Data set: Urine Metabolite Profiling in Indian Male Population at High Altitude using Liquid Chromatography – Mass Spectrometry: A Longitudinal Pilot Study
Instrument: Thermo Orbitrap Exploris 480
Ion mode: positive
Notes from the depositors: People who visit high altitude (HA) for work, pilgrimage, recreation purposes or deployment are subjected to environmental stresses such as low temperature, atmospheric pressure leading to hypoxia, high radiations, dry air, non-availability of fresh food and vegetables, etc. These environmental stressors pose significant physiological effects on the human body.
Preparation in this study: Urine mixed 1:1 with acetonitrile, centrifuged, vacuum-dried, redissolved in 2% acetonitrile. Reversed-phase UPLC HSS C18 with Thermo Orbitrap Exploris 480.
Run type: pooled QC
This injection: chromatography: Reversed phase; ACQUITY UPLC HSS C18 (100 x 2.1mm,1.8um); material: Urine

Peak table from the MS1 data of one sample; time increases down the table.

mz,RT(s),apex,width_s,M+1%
370.2591,420,9.0e6,5,-
451.1941,420,6.8e6,8,-
413.1809,420,6.4e6,9,-
386.1634,420,4.3e6,7,-
372.2018,420,4.1e6,7,-
253.1548,420,3.7e6,4,-
504.1899,420,3.7e6,4,-
430.2074,420,3.6e6,23,-
333.2061,421,6.7e6,5,-
290.1787,421,6.5e6,6,-
352.2121,421,5.2e6,10,-
544.1850,421,4.4e6,4,-
187.1481,421,2.6e6,4,-
241.1799,422,1.5e7,5,-
457.2049,422,1.2e7,6,-
398.2540,422,1.0e7,14,33
382.2591,422,1.0e7,7,-
245.0921,422,8.2e6,7,-
205.1587,422,6.5e6,7,-
149.0233,422,6.5e6,4,-
524.2492,422,6.1e6,4,-
994.5205,422,5.7e6,4,-
381.1908,422,5.5e6,6,-
270.1524,422,5.3e6,8,-
548.2816,422,4.8e6,4,-
534.2906,422,4.4e6,3,-
357.1912,422,3.9e6,21,-
279.1227,422,3.8e6,4,-
252.1312,422,3.8e6,15,-
268.1545,422,3.6e6,21,-
133.1012,422,3.5e6,21,-
356.1894,422,2.8e6,7,-
391.1966,422,2.8e6,19,-
585.3017,423,8.8e6,4,-
359.1702,423,7.2e6,4,-
499.1925,423,5.9e6,5,-
374.2174,423,4.8e6,8,-
125.0961,423,4.6e6,5,-
441.2235,423,4.0e6,5,-
376.1968,423,3.8e6,6,-
356.2069,423,3.3e6,6,-
441.1760,423,3.2e6,4,-
197.1537,423,3.2e6,32,-
311.2214,423,2.9e6,32,-
332.2434,424,1.3e7,4,-
130.0651,424,1.1e7,4,-
456.1865,424,1.0e7,9,-
489.2698,424,9.3e6,7,-
634.3797,424,8.6e6,4,-
428.1917,424,8.6e6,5,-
360.2748,424,8.6e6,11,-
495.2549,424,7.3e6,5,-
334.2013,424,7.2e6,6,-
365.2323,424,6.9e6,6,-
274.2013,424,6.3e6,4,-
424.2004,424,5.5e6,5,-
425.1810,424,4.9e6,6,-
388.2695,424,3.4e6,5,-
354.1736,424,3.0e6,4,-
478.1707,424,2.8e6,4,-
322.1649,425,1.9e7,4,-
602.2996,425,1.7e7,5,-
558.2910,425,1.2e7,4,-
500.2855,425,1.1e7,5,27
529.2944,425,9.1e6,3,-
215.1431,425,8.4e6,5,-
442.2075,425,8.1e6,7,-
323.2047,425,7.4e6,13,-
653.4005,425,7.2e6,4,-
520.2756,425,5.3e6,9,-
149.0597,425,5.1e6,4,-
588.3382,425,5.1e6,4,-
601.2967,425,4.8e6,4,-
267.1955,425,4.3e6,19,-
343.2118,425,4.3e6,13,-
445.2264,425,3.0e6,18,-
443.1551,425,2.7e6,5,-
163.1118,425,2.6e6,20,-
262.0631,426,1.4e7,4,-
511.2838,426,1.3e7,6,29
532.2214,426,9.4e6,4,-
424.2182,426,8.7e6,5,-
494.2387,426,8.4e6,7,38
287.1602,426,7.5e6,4,-
247.1330,426,7.2e6,6,-
397.1861,426,5.7e6,6,-
270.1701,426,5.7e6,7,-
477.2626,426,4.8e6,6,-
204.0868,426,4.6e6,7,-
505.2392,426,4.6e6,5,-
360.1842,426,3.8e6,21,-
502.1921,426,3.7e6,4,-
461.2385,426,2.9e6,31,-
409.1860,426,2.7e6,15,-
514.2647,426,2.6e6,9,-
149.1325,426,2.6e6,10,-
295.1653,427,2.0e7,4,20
213.1486,427,2.0e7,5,-
462.2337,427,1.8e7,5,22
273.1810,427,9.3e6,4,-
